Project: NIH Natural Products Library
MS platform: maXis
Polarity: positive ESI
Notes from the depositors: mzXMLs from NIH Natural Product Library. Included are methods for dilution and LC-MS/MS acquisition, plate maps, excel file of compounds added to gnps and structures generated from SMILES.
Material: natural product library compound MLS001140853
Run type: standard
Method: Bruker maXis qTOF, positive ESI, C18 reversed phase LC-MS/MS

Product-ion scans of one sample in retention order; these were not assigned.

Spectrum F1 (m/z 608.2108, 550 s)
Ion at 226.9487, int. 1.00
Ion at 283.2552, int. 0.67
Ion at 605.4186, int. 0.62
Ion at 355.0611, int. 0.48
Ion at 606.4349, int. 0.47
Ion at 320.8787, int. 0.43
Ion at 268.8342, int. 0.40
Ion at 584.6150, int. 0.40
Ion at 158.9624, int. 0.40
Ion at 436.9789, int. 0.36
Ion at 400.9933, int. 0.35
Ion at 605.7410, int. 0.34
Ion at 255.2312, int. 0.33
Ion at 270.9858, int. 0.33
Ion at 212.2021, int. 0.32
Ion at 249.7332, int. 0.32
Ion at 310.3281, int. 0.32
Ion at 606.6476, int. 0.32
Ion at 178.9214, int. 0.31
Ion at 327.3319, int. 0.31
Ion at 111.1156, int. 0.30
Ion at 129.9886, int. 0.30

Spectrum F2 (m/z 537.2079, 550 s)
Ion at 140.9578, int. 1.00
Ion at 127.0375, int. 0.96
Ion at 282.2835, int. 0.94
Ion at 186.7879, int. 0.90
Ion at 186.8831, int. 0.90
Ion at 535.4949, int. 0.90
Ion at 133.0839, int. 0.84
Ion at 128.9492, int. 0.82
Ion at 370.2057, int. 0.82
Ion at 425.3084, int. 0.76
Ion at 219.8752, int. 0.74
Ion at 156.0688, int. 0.71
Ion at 308.1825, int. 0.67
Ion at 177.1077, int. 0.65
Ion at 283.0598, int. 0.65
Ion at 267.0294, int. 0.63
Ion at 147.0648, int. 0.61
Ion at 129.9909, int. 0.55
Ion at 534.3670, int. 0.55
Ion at 535.3337, int. 0.51
Ion at 285.0389, int. 0.49
Ion at 332.1495, int. 0.49

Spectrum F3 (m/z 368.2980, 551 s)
Ion at 282.2878, int. 1.00
Ion at 209.1889, int. 0.65
Ion at 325.3221, int. 0.65
Ion at 149.1211, int. 0.64
Ion at 224.0354, int. 0.59
Ion at 324.3395, int. 0.58
Ion at 169.0125, int. 0.43
Ion at 294.3136, int. 0.33
Ion at 320.1447, int. 0.26

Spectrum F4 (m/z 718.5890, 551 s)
Ion at 226.9485, int. 1.00
Ion at 158.9654, int. 0.58
Ion at 653.8934, int. 0.49
Ion at 156.9452, int. 0.48
Ion at 381.2858, int. 0.48
Ion at 310.2474, int. 0.47
Ion at 130.1566, int. 0.43
Ion at 374.8925, int. 0.43
Ion at 686.9398, int. 0.42
Ion at 340.9232, int. 0.42
Ion at 715.3765, int. 0.41
Ion at 176.9303, int. 0.40
Ion at 216.8987, int. 0.40
Ion at 243.9514, int. 0.40
Ion at 464.3210, int. 0.40
Ion at 166.8022, int. 0.39
Ion at 184.8886, int. 0.39
Ion at 306.8892, int. 0.39
Ion at 308.8852, int. 0.39
Ion at 242.8491, int. 0.37
Ion at 242.9249, int. 0.37
Ion at 359.1381, int. 0.37

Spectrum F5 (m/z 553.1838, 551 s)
Ion at 528.2928, int. 1.00
Ion at 551.3553, int. 0.98
Ion at 550.6147, int. 0.60
Ion at 551.6238, int. 0.58
Ion at 528.6406, int. 0.55
Ion at 311.2930, int. 0.52
Ion at 132.9852, int. 0.48
Ion at 174.1168, int. 0.48
Ion at 494.5885, int. 0.48
Ion at 234.1264, int. 0.44
Ion at 484.9379, int. 0.42
Ion at 551.4420, int. 0.39
Ion at 551.5446, int. 0.34
Ion at 265.9669, int. 0.33
Ion at 551.2689, int. 0.33
Ion at 551.3883, int. 0.32
Ion at 548.9861, int. 0.31
Ion at 331.2469, int. 0.30
Ion at 345.9765, int. 0.28
Ion at 184.8859, int. 0.27
Ion at 219.1115, int. 0.26
Ion at 504.4593, int. 0.26

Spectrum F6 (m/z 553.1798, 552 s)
Ion at 551.3575, int. 1.00
Ion at 550.6179, int. 0.90
Ion at 527.9596, int. 0.58
Ion at 523.7379, int. 0.57
Ion at 528.6550, int. 0.54
Ion at 188.1016, int. 0.47
Ion at 485.7585, int. 0.45
Ion at 544.2637, int. 0.45
Ion at 551.4472, int. 0.42
Ion at 551.6165, int. 0.42
Ion at 550.8912, int. 0.41
Ion at 551.2229, int. 0.41
Ion at 296.3252, int. 0.39
Ion at 134.0709, int. 0.37
Ion at 313.1715, int. 0.37
Ion at 154.9967, int. 0.32
Ion at 397.2403, int. 0.31
Ion at 410.1606, int. 0.29
Ion at 369.2112, int. 0.27
Ion at 204.8279, int. 0.26
Ion at 272.1472, int. 0.26
Ion at 282.8761, int. 0.26

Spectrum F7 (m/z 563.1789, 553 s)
Ion at 158.9598, int. 1.00
Ion at 503.8959, int. 0.83
Ion at 561.3707, int. 0.71
Ion at 182.0927, int. 0.70
Ion at 206.1371, int. 0.67
Ion at 282.8788, int. 0.64
Ion at 340.7944, int. 0.62
Ion at 560.2914, int. 0.62
Ion at 174.9607, int. 0.61
Ion at 457.7437, int. 0.61
Ion at 242.1144, int. 0.59
Ion at 283.2761, int. 0.59
Ion at 560.8051, int. 0.59
Ion at 201.8868, int. 0.58
Ion at 271.1822, int. 0.58
Ion at 375.2430, int. 0.56
Ion at 379.7209, int. 0.56
Ion at 429.2412, int. 0.52
Ion at 293.1809, int. 0.51
Ion at 281.2943, int. 0.49
Ion at 310.3138, int. 0.49
Ion at 364.9016, int. 0.49

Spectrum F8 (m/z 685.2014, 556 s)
Ion at 347.1848, int. 1.00
Ion at 226.9515, int. 0.88
Ion at 412.7888, int. 0.86
Ion at 254.8803, int. 0.82
Ion at 524.8132, int. 0.80
Ion at 366.9010, int. 0.78
Ion at 331.9939, int. 0.76
Ion at 223.0595, int. 0.75
Ion at 456.3701, int. 0.75
Ion at 158.9590, int. 0.69
Ion at 683.5019, int. 0.65
Ion at 418.8361, int. 0.63
Ion at 648.3329, int. 0.63
Ion at 360.3314, int. 0.61
Ion at 371.1871, int. 0.61
Ion at 282.2704, int. 0.59
Ion at 174.9321, int. 0.51
Ion at 356.0748, int. 0.45
Ion at 276.0916, int. 0.43
Ion at 306.8077, int. 0.43
Ion at 335.0180, int. 0.39
Ion at 566.4622, int. 0.31

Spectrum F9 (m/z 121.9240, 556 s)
Ion at 107.0749, int. 1.00
Ion at 106.0632, int. 0.64
Ion at 98.1433, int. 0.43

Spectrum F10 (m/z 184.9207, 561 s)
Ion at 98.9591, int. 1.00
Ion at 116.9730, int. 0.99
Ion at 131.9566, int. 0.57
Ion at 126.9686, int. 0.49
Ion at 124.9575, int. 0.47
Ion at 163.9611, int. 0.47
Ion at 118.9661, int. 0.46
Ion at 158.9613, int. 0.46
Ion at 169.0719, int. 0.45
Ion at 112.9505, int. 0.43
Ion at 125.9624, int. 0.41
Ion at 142.0279, int. 0.41
Ion at 142.9660, int. 0.41
Ion at 127.9701, int. 0.40
Ion at 170.0750, int. 0.40
Ion at 128.9681, int. 0.39
Ion at 98.9354, int. 0.35
Ion at 157.0624, int. 0.34
Ion at 159.9490, int. 0.33
Ion at 129.0622, int. 0.31
Ion at 118.9484, int. 0.29
Ion at 177.9483, int. 0.29

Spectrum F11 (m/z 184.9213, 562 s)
Ion at 97.9702, int. 1.00
Ion at 130.9468, int. 0.63
Ion at 118.9695, int. 0.62
Ion at 116.9691, int. 0.58
Ion at 115.9514, int. 0.52
Ion at 128.9651, int. 0.38
Ion at 154.9941, int. 0.38
Ion at 117.9806, int. 0.36
Ion at 126.9684, int. 0.35
Ion at 98.9572, int. 0.34
Ion at 114.9558, int. 0.33
Ion at 118.9424, int. 0.33
Ion at 96.9364, int. 0.32
Ion at 129.9729, int. 0.31
Ion at 100.9312, int. 0.29
Ion at 103.9508, int. 0.28
Ion at 161.9592, int. 0.28
Ion at 100.9535, int. 0.28
Ion at 131.9682, int. 0.27
Ion at 132.9428, int. 0.27
Ion at 121.1076, int. 0.24
Ion at 120.9390, int. 0.23

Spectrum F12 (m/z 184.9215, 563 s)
Ion at 98.9592, int. 1.00
Ion at 116.9711, int. 0.80
Ion at 118.9677, int. 0.52
Ion at 128.0560, int. 0.37
Ion at 130.9580, int. 0.31
Ion at 100.8933, int. 0.30
Ion at 100.9313, int. 0.30
Ion at 136.0092, int. 0.29
Ion at 115.9659, int. 0.28
Ion at 103.0599, int. 0.26
Ion at 126.9662, int. 0.25
Ion at 101.9491, int. 0.23
Ion at 129.9254, int. 0.23
Ion at 156.9431, int. 0.22
Ion at 117.9591, int. 0.21
Ion at 168.0800, int. 0.21
Ion at 173.1127, int. 0.20
Ion at 104.9293, int. 0.19
Ion at 141.9618, int. 0.19
Ion at 116.9496, int. 0.19
Ion at 113.9748, int. 0.18
Ion at 128.9630, int. 0.17

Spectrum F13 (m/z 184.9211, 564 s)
Ion at 116.9725, int. 1.00
Ion at 101.9485, int. 0.66
Ion at 98.9593, int. 0.60
Ion at 100.9293, int. 0.43
Ion at 100.9527, int. 0.37
Ion at 97.9711, int. 0.37
Ion at 110.0025, int. 0.37
Ion at 125.9654, int. 0.34
Ion at 128.0470, int. 0.34
Ion at 114.9585, int. 0.31
Ion at 105.9429, int. 0.31
Ion at 115.9618, int. 0.31
Ion at 132.9419, int. 0.30
Ion at 113.9620, int. 0.29
Ion at 126.8807, int. 0.29
Ion at 126.9641, int. 0.27
Ion at 149.9051, int. 0.27
Ion at 124.9889, int. 0.25
Ion at 128.9630, int. 0.23
Ion at 130.9665, int. 0.23
Ion at 127.9636, int. 0.20
Ion at 126.9839, int. 0.19

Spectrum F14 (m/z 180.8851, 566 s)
Ion at 97.9695, int. 1.00
Ion at 168.9194, int. 0.58
Ion at 101.9595, int. 0.52
Ion at 148.9754, int. 0.36
Ion at 127.9859, int. 0.34
Ion at 141.9568, int. 0.34
Ion at 123.9584, int. 0.22

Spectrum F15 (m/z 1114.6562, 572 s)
Ion at 194.0346, int. 1.00
Ion at 196.0346, int. 0.95
Ion at 195.0389, int. 0.27
Ion at 335.2116, int. 0.26
Ion at 185.0217, int. 0.18
Ion at 141.9192, int. 0.17
Ion at 181.1090, int. 0.17
Ion at 192.0201, int. 0.17
Ion at 193.0060, int. 0.16
Ion at 193.9306, int. 0.15
Ion at 158.9668, int. 0.14
Ion at 176.0212, int. 0.14
Ion at 187.9872, int. 0.14
Ion at 849.7498, int. 0.12
Ion at 967.3950, int. 0.12
Ion at 516.7745, int. 0.12
Ion at 1002.9395, int. 0.12
Ion at 194.1663, int. 0.11
Ion at 305.9930, int. 0.11
Ion at 929.3704, int. 0.10
Ion at 858.4341, int. 0.10
Ion at 716.5873, int. 0.10

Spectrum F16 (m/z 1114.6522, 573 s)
Ion at 194.0344, int. 1.00
Ion at 196.0302, int. 0.70
Ion at 192.0143, int. 0.40
Ion at 197.0387, int. 0.28
Ion at 204.0311, int. 0.26
Ion at 838.4900, int. 0.25
Ion at 133.9718, int. 0.24
Ion at 211.9966, int. 0.20
Ion at 195.0379, int. 0.17
Ion at 599.8583, int. 0.16
Ion at 831.6801, int. 0.16
Ion at 840.6411, int. 0.15
Ion at 1050.5369, int. 0.15
Ion at 698.7438, int. 0.12
Ion at 161.0891, int. 0.12
Ion at 177.1212, int. 0.10
Ion at 152.1405, int. 0.09
Ion at 128.8567, int. 0.08
Ion at 821.6885, int. 0.06
Ion at 163.0020, int. 0.05

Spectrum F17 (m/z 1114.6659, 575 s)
Ion at 194.0330, int. 1.00
Ion at 196.0293, int. 0.71
Ion at 132.9896, int. 0.35
Ion at 106.0491, int. 0.33
Ion at 197.0326, int. 0.30
Ion at 1075.9808, int. 0.29
Ion at 427.8607, int. 0.27
Ion at 166.9640, int. 0.27
Ion at 202.0086, int. 0.26
Ion at 195.0373, int. 0.26
Ion at 846.2458, int. 0.24
Ion at 153.8462, int. 0.24
Ion at 190.0113, int. 0.23
Ion at 723.5382, int. 0.22
Ion at 190.9975, int. 0.20
Ion at 137.0040, int. 0.19
Ion at 183.8371, int. 0.19
Ion at 204.0339, int. 0.18
Ion at 884.7366, int. 0.16
Ion at 178.0198, int. 0.16
Ion at 935.4686, int. 0.16
Ion at 688.0400, int. 0.15

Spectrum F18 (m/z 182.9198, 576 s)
Ion at 97.9688, int. 1.00
Ion at 159.9711, int. 0.23
Ion at 152.9613, int. 0.22
Ion at 116.9450, int. 0.19
Ion at 101.9477, int. 0.18
Ion at 116.9751, int. 0.18
Ion at 128.9537, int. 0.17
Ion at 138.9986, int. 0.16
Ion at 162.0020, int. 0.16
Ion at 128.9310, int. 0.15
Ion at 100.9310, int. 0.15
Ion at 161.9539, int. 0.14
Ion at 140.9483, int. 0.13
Ion at 112.9484, int. 0.12
Ion at 126.9679, int. 0.11
Ion at 141.9543, int. 0.09
Ion at 98.9583, int. 0.08

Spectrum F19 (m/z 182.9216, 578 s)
Ion at 97.9685, int. 1.00
Ion at 140.9508, int. 0.58
Ion at 100.9312, int. 0.40
Ion at 141.9503, int. 0.40
Ion at 155.9843, int. 0.32
Ion at 150.9619, int. 0.29
Ion at 128.9380, int. 0.29
Ion at 130.9618, int. 0.28
Ion at 159.9744, int. 0.26
Ion at 138.9611, int. 0.25
Ion at 101.9509, int. 0.22
Ion at 113.9638, int. 0.22
Ion at 97.9849, int. 0.22
Ion at 122.9412, int. 0.22
Ion at 95.9668, int. 0.21
Ion at 118.9467, int. 0.20
Ion at 129.9547, int. 0.20
Ion at 98.9751, int. 0.19
Ion at 168.9143, int. 0.19
Ion at 174.9715, int. 0.19
Ion at 112.9569, int. 0.17
Ion at 169.0928, int. 0.16

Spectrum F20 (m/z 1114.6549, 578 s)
Ion at 194.0366, int. 1.00
Ion at 196.0370, int. 0.45
Ion at 176.0181, int. 0.31
Ion at 548.5616, int. 0.27
Ion at 197.0384, int. 0.22
Ion at 164.9770, int. 0.21
Ion at 206.0314, int. 0.21
Ion at 947.1021, int. 0.17
Ion at 935.9200, int. 0.15
Ion at 977.3782, int. 0.15
Ion at 202.0201, int. 0.15
Ion at 899.5936, int. 0.15
Ion at 972.9592, int. 0.15
Ion at 150.0119, int. 0.14
Ion at 864.0857, int. 0.13
Ion at 760.6215, int. 0.12
Ion at 943.8279, int. 0.12
Ion at 982.9677, int. 0.12
Ion at 195.0320, int. 0.10
Ion at 548.4777, int. 0.10
Ion at 192.1906, int. 0.07
Ion at 204.0166, int. 0.06

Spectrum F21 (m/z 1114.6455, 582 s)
Ion at 194.0318, int. 1.00
Ion at 196.0306, int. 0.71
Ion at 619.4044, int. 0.29
Ion at 133.1525, int. 0.24
Ion at 195.0496, int. 0.22
Ion at 791.0206, int. 0.20
Ion at 165.0074, int. 0.19
Ion at 213.9882, int. 0.19
Ion at 166.0290, int. 0.19
Ion at 939.8010, int. 0.19
Ion at 126.9811, int. 0.16
Ion at 195.0308, int. 0.16
Ion at 835.5101, int. 0.16
Ion at 797.6172, int. 0.15
Ion at 198.0339, int. 0.14
Ion at 794.5118, int. 0.13
Ion at 661.8301, int. 0.12
Ion at 812.5599, int. 0.12
Ion at 195.0413, int. 0.12
Ion at 842.5032, int. 0.11
Ion at 887.5738, int. 0.11
Ion at 806.5289, int. 0.11

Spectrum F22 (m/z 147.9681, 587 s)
Ion at 105.9528, int. 1.00
Ion at 117.9738, int. 0.69

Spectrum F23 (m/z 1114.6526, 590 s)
Ion at 194.0350, int. 1.00
Ion at 932.8116, int. 0.48
Ion at 106.0759, int. 0.42
Ion at 114.1042, int. 0.41
Ion at 760.6713, int. 0.40
Ion at 192.0610, int. 0.37
Ion at 887.5285, int. 0.36
Ion at 142.0256, int. 0.34
Ion at 196.0330, int. 0.34
Ion at 879.1522, int. 0.32
Ion at 782.5144, int. 0.30
Ion at 192.0141, int. 0.27
Ion at 160.0322, int. 0.27
Ion at 960.6445, int. 0.26
Ion at 1099.3501, int. 0.25
Ion at 195.0404, int. 0.22
Ion at 983.8795, int. 0.21
Ion at 678.6343, int. 0.18
Ion at 205.1269, int. 0.17
Ion at 845.6219, int. 0.17
Ion at 879.5123, int. 0.17
Ion at 194.1547, int. 0.13

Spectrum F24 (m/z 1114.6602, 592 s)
Ion at 194.0316, int. 1.00
Ion at 196.0318, int. 0.93
Ion at 176.0208, int. 0.57
Ion at 197.0337, int. 0.39
Ion at 174.0039, int. 0.31
Ion at 192.0169, int. 0.30
Ion at 880.5516, int. 0.27
Ion at 237.1083, int. 0.25
Ion at 792.5851, int. 0.23
Ion at 203.0201, int. 0.23
Ion at 882.6613, int. 0.23
Ion at 927.8945, int. 0.20
Ion at 107.8565, int. 0.20
Ion at 940.7066, int. 0.20
Ion at 680.5906, int. 0.19
Ion at 826.5502, int. 0.18
Ion at 195.0265, int. 0.16
Ion at 194.0660, int. 0.08

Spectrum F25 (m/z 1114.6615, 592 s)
Ion at 194.0323, int. 1.00
Ion at 196.0302, int. 0.49
Ion at 503.8965, int. 0.22
Ion at 194.0078, int. 0.21
Ion at 303.3625, int. 0.21
Ion at 175.0031, int. 0.21
Ion at 888.6617, int. 0.21
Ion at 882.5964, int. 0.20
Ion at 617.1246, int. 0.20
Ion at 638.5635, int. 0.19
Ion at 135.0844, int. 0.18
Ion at 191.1079, int. 0.18
Ion at 556.7690, int. 0.18
Ion at 682.6484, int. 0.18
Ion at 158.9665, int. 0.18
Ion at 287.1634, int. 0.17
Ion at 589.7178, int. 0.17
Ion at 195.0449, int. 0.16
Ion at 192.0087, int. 0.14
Ion at 640.7078, int. 0.14
Ion at 805.7117, int. 0.13
Ion at 1008.6689, int. 0.13

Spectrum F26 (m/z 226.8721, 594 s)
Ion at 97.9658, int. 1.00
Ion at 118.9401, int. 0.41
Ion at 154.8305, int. 0.30
Ion at 178.9241, int. 0.28
Ion at 186.9403, int. 0.26
Ion at 100.9316, int. 0.25
Ion at 120.9520, int. 0.24
Ion at 132.9432, int. 0.24
Ion at 135.0566, int. 0.22
Ion at 156.9527, int. 0.22
Ion at 113.9618, int. 0.21
Ion at 174.9898, int. 0.21
Ion at 183.1334, int. 0.21
Ion at 118.9206, int. 0.21
Ion at 178.8975, int. 0.20
Ion at 139.9624, int. 0.19
Ion at 117.9286, int. 0.19
Ion at 156.9727, int. 0.19
Ion at 187.0600, int. 0.19
Ion at 160.9096, int. 0.18
Ion at 129.8866, int. 0.18
Ion at 185.9271, int. 0.17
